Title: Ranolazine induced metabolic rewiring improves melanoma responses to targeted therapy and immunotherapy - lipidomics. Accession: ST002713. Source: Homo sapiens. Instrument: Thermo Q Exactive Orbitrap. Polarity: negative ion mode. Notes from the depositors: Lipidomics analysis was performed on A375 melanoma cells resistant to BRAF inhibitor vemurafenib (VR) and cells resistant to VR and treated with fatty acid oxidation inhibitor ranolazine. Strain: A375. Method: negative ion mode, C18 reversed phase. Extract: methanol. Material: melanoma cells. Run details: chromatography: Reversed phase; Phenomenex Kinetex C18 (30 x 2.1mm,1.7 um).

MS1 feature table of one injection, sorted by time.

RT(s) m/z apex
145 211.1085 1.1e4
146 325.2750 1.3e5
146 508.3410 5.8e4
146 247.8924 2.0e4
146 311.2959 1.6e4
146 183.0040 1.5e4
146 193.0864 1.5e4
146 418.3257 1.5e4
146 515.2860 1.3e4
146 160.9786 1.1e4
146 245.8948 1.4e5
146 255.2466 1.9e4
146 329.1246 1.4e4
146 169.0498 1.3e4
147 281.1396 1.6e4
147 441.3588 1.5e4
147 503.2864 1.3e4
147 463.3282 1.5e5
147 494.3621 6.3e4
147 450.2992 4.6e4
147 326.2786 2.8e4
147 136.0757 2.8e4
148 608.3939 3.8e4
148 143.0452 1.7e4
148 312.1724 1.3e4
148 243.9530 6.8e4
148 433.3321 5.5e4
148 146.0237 2.7e4
148 562.3128 2.2e4
148 408.2681 2.2e4
148 565.2875 2.1e4
148 137.0597 1.4e4
148 285.2437 1.3e4
148 390.3127 1.4e5
148 255.2469 2.2e4
148 417.1922 1.1e4
149 258.9008 2.4e4
149 548.4175 2.3e4
149 209.9486 8.8e4
149 217.8779 7.2e4
149 216.8800 4.7e4
150 230.1396 4.8e4
150 564.3449 4.6e4
150 329.2884 3.7e4
150 405.2134 2.8e4
151 395.3530 7.0e4
151 143.9903 3.8e4
151 301.2022 3.6e4
151 355.2134 2.4e4
151 178.9719 7.8e4
151 485.3489 7.5e4
151 239.0922 5.5e4
151 443.2648 5.1e4
151 455.3751 5.0e4
151 217.0390 4.9e4
151 506.2288 4.7e4
151 145.0495 4.6e4
151 387.4315 4.2e4
152 425.3279 1.1e5
152 451.3788 9.8e4
152 349.2762 9.3e4
152 139.0058 7.4e4
152 609.5102 7.3e4
152 471.3328 6.7e4
152 409.3317 6.6e4
152 469.3893 6.4e4
152 525.2491 5.8e4
152 511.4368 5.7e4
152 215.1649 5.7e4
152 529.4475 5.6e4
152 321.2408 5.6e4
152 202.9868 5.4e4
152 437.3638 4.9e4
152 391.1638 4.3e4
152 367.2856 4.3e4
152 241.2236 4.0e4
152 229.0716 4.0e4
152 305.1605 4.0e4
152 371.2438 3.8e4
152 451.3422 3.1e4
153 231.0872 1.4e5
153 597.5102 1.2e5
153 507.1500 8.5e4
153 445.2093 8.3e4
153 372.2759 7.3e4
153 505.1494 6.5e4
153 341.3062 6.4e4
153 388.4942 6.4e4
153 309.1737 6.3e4
153 306.2002 6.2e4
153 282.9575 6.1e4
153 353.1989 6.0e4
153 413.3269 5.5e4
153 293.1789 5.5e4
153 303.1451 5.3e4
153 269.1032 5.2e4
153 171.0654 5.1e4
153 253.1446 5.0e4
153 447.2231 4.8e4
153 399.2756 4.6e4
153 395.3172 4.5e4
153 329.2700 4.4e4
153 477.2696 4.3e4
153 385.2228 4.3e4
153 369.2642 4.3e4
153 325.2021 4.2e4
153 186.1573 4.1e4
153 253.1807 4.0e4
153 339.1452 3.7e4
153 245.0663 3.5e4
153 355.2483 2.8e4
153 160.9728 1.2e5
153 752.5116 8.1e4
153 335.2209 8.0e4
153 481.4267 7.8e4
153 224.0275 6.4e4
153 355.3221 6.3e4
153 225.0249 6.1e4
153 329.1247 5.5e4
153 160.9784 4.5e4
153 275.1139 3.7e4
154 439.3431 7.5e4
154 487.4002 5.3e4
154 461.2393 4.8e4
154 517.2657 4.4e4
154 355.1394 3.8e4
154 243.1962 3.7e4
154 540.1695 8.0e4
154 195.1021 3.7e4
154 456.1943 1.6e5
154 407.2652 1.5e5
154 499.3645 1.1e5
154 567.4633 5.0e4
154 225.1492 4.0e4
154 379.3229 3.5e4
154 131.0702 2.6e4
155 427.3221 8.0e4
155 453.3585 5.8e4
155 144.8652 5.6e4
155 287.1866 5.0e4
155 187.1333 4.8e4
155 431.1947 1.3e5
155 419.2395 1.3e5
155 523.4727 6.7e4
155 615.4582 5.2e4
155 468.2891 4.9e4
155 359.2080 4.9e4
155 135.0440 4.4e4
155 311.1504 3.7e4
155 161.9125 3.2e4
156 313.1919 1.6e5
156 353.2101 1.2e5
156 190.8586 9.0e4
156 432.1921 9.0e4
156 457.1957 7.3e4
156 187.0968 6.8e4
156 389.5008 6.4e4
156 213.1127 5.4e4
156 413.3268 5.2e4
156 403.2334 4.7e4
156 525.4162 4.7e4
156 146.8623 4.7e4
156 271.1552 4.5e4
156 433.2436 4.5e4
156 361.2474 4.4e4
156 245.1392 4.2e4
156 525.4522 3.8e4
156 361.2230 3.6e4
156 266.9260 3.5e4
156 151.0753 3.4e4
156 155.1066 3.0e4
156 903.4626 1.6e5
156 303.1449 5.2e4
156 427.3069 5.0e4
156 257.2122 4.5e4
156 413.2545 4.1e4
156 459.3322 4.1e4
156 136.0755 4.0e4
156 145.0859 3.8e4
156 159.1017 3.7e4
156 339.2165 3.5e4
157 467.2865 1.4e5
157 736.8917 1.2e5
157 728.8940 1.0e5
157 391.2625 7.0e4
157 401.2904 6.0e4
157 433.2077 5.4e4
157 419.2283 4.1e4
157 397.2434 3.6e4
157 289.1655 3.3e4
157 167.0704 3.3e4
157 501.3434 3.2e4
157 159.9778 1.1e5
157 479.3738 6.8e4
157 389.1986 6.0e4
157 441.3227 5.9e4
157 405.2236 5.7e4
157 419.2763 4.9e4
157 315.1890 4.6e4
157 427.3422 4.2e4
157 567.4991 4.0e4
157 439.3071 3.3e4
157 509.4213 8.2e4
157 399.2020 5.3e4
157 211.0970 4.5e4
157 383.2436 3.6e4
157 325.2384 3.6e4
157 493.2653 3.5e4
157 315.2539 3.4e4
157 183.0656 3.3e4
158 389.2497 1.2e5
158 389.5091 7.3e4
158 397.3689 6.6e4
158 523.4366 6.1e4
158 389.3470 5.4e4
158 539.4319 5.3e4
158 399.2757 4.9e4
158 297.1708 4.4e4
158 367.2535 4.3e4
158 496.2400 4.2e4
158 610.4088 4.2e4
158 225.0247 4.0e4
158 494.2238 3.9e4
158 195.1384 3.8e4
158 139.0752 3.1e4
158 377.2178 3.0e4
158 427.1985 5.8e4
158 537.4528 4.1e4
158 343.2487 3.9e4
158 197.1541 3.6e4
158 469.2818 3.5e4
158 363.2023 3.4e4
159 390.2732 1.1e5
159 553.4838 7.9e4
159 349.2356 4.1e4
159 366.2264 3.9e4
159 483.3690 3.5e4
159 507.1504 3.2e4
159 191.1071 2.7e4
159 355.2487 4.2e4
159 205.6342 3.9e4
159 545.2961 2.6e4
160 389.0807 6.2e4
160 508.3401 5.3e4
160 293.2490 4.8e4
160 214.1524 3.7e4
160 474.3873 3.7e4
160 331.2646 9.7e4
160 168.0018 6.2e4
160 963.5841 5.4e4
160 385.2592 5.3e4
160 461.1165 3.8e4
160 194.9052 3.6e4
160 345.1913 3.3e4
161 353.3059 1.1e5
161 468.2391 6.4e4
161 192.8556 6.3e4
161 421.3694 6.2e4
161 456.2388 5.5e4
161 165.8364 5.0e4
161 533.2961 4.2e4
161 201.9054 3.3e4
161 245.8945 1.4e5
161 381.2290 9.8e4
161 415.3213 7.1e4
161 367.3212 6.3e4
161 497.4219 5.5e4
161 244.8970 5.5e4
161 216.8799 4.9e4
161 171.8843 4.9e4
161 567.3540 4.5e4
161 379.3225 3.9e4
161 161.9126 3.8e4
161 253.1446 3.3e4
162 209.9486 1.0e5
162 375.2936 6.7e4
162 255.2111 3.7e4
162 477.3581 6.2e4
162 467.4111 5.9e4
162 409.3321 4.0e4
162 325.1655 3.7e4
163 357.2800 9.8e4
163 525.4162 4.7e4
163 183.1382 3.6e4
163 361.1499 3.2e4
163 159.1017 2.6e4
164 293.1784 7.5e4
164 383.3536 6.3e4
164 493.4268 6.0e4
164 405.2130 5.8e4
164 397.1873 5.6e4
164 479.4108 5.3e4
164 1352.7690 4.8e4
164 169.1224 4.5e4
164 256.1999 4.3e4
164 373.1502 3.8e4
164 233.1029 3.6e4
164 169.0497 3.1e4
164 417.0858 1.2e5
164 417.5564 1.1e5
164 239.0773 8.8e4
164 213.0764 8.7e4
164 808.5737 8.7e4
164 297.0473 8.5e4
164 227.0923 7.7e4
164 157.0496 7.6e4
164 515.4308 7.2e4
164 183.1018 7.0e4
164 329.2334 6.7e4
164 297.1531 6.6e4
164 243.0874 6.5e4
164 291.1452 6.4e4
164 361.1869 6.1e4
164 355.2130 5.9e4
164 533.1802 5.8e4
164 532.1828 5.8e4
164 202.9868 5.5e4
164 534.2614 5.2e4
164 269.1033 5.1e4
164 516.2294 5.1e4
164 511.4008 4.1e4
164 341.1084 3.8e4
164 271.0824 3.4e4
164 355.1388 3.0e4
165 457.2453 1.3e5
165 535.1804 1.0e5
165 443.2430 1.0e5
165 437.3999 8.5e4
165 441.2858 7.5e4
165 436.2057 7.4e4
165 255.1239 7.3e4
165 187.0605 7.2e4
165 400.3066 7.0e4
165 329.1243 6.6e4
165 1026.5784 6.6e4
165 255.0874 6.2e4
165 317.1242 6.1e4
165 527.3957 6.1e4
165 377.3064 5.8e4
165 454.3989 5.7e4
165 517.2653 5.5e4
165 275.1140 5.4e4
165 250.1447 5.3e4
165 197.0813 5.1e4
165 395.3170 5.0e4
165 653.5719 5.0e4
165 259.0822 5.0e4
165 526.2514 4.9e4
165 503.2510 4.6e4
165 567.4633 4.3e4
165 197.1177 4.0e4
165 142.0191 3.9e4
165 341.1245 3.8e4
165 371.2431 3.8e4
165 172.1415 3.6e4
165 189.0396 3.3e4
165 168.9885 2.9e4
165 529.4477 7.7e4
165 387.1658 6.8e4
165 159.0652 6.4e4
165 285.0981 6.4e4
165 455.2299 5.3e4
165 229.0714 4.5e4
165 339.1811 4.5e4
165 435.2226 4.3e4
165 266.1514 4.3e4
165 236.9765 4.1e4
165 534.1823 4.1e4
165 171.0654 4.1e4
165 156.9800 1.6e5
165 163.8393 5.2e4
165 437.3643 4.7e4
165 158.1258 4.1e4
165 568.2609 4.1e4
165 135.0438 3.8e4
165 145.0495 3.7e4
166 482.2275 1.1e5
166 671.4176 8.5e4
166 395.2435 8.3e4
166 425.4009 5.8e4
166 325.2387 5.3e4
166 1010.5851 9.9e4
166 417.3845 5.9e4
166 494.2238 5.0e4
166 296.2677 5.0e4
166 523.4361 3.8e4
166 155.1066 2.5e4
167 470.7570 7.7e4
167 947.5875 5.2e4
167 519.2804 4.8e4
167 217.8778 4.5e4
167 804.5402 3.8e4
167 484.2254 1.3e5
167 209.9486 6.0e4
167 806.5549 5.1e4
167 269.1508 4.5e4
167 243.9528 3.4e4
168 791.4873 7.3e4
168 805.4884 5.5e4
168 197.1541 4.3e4
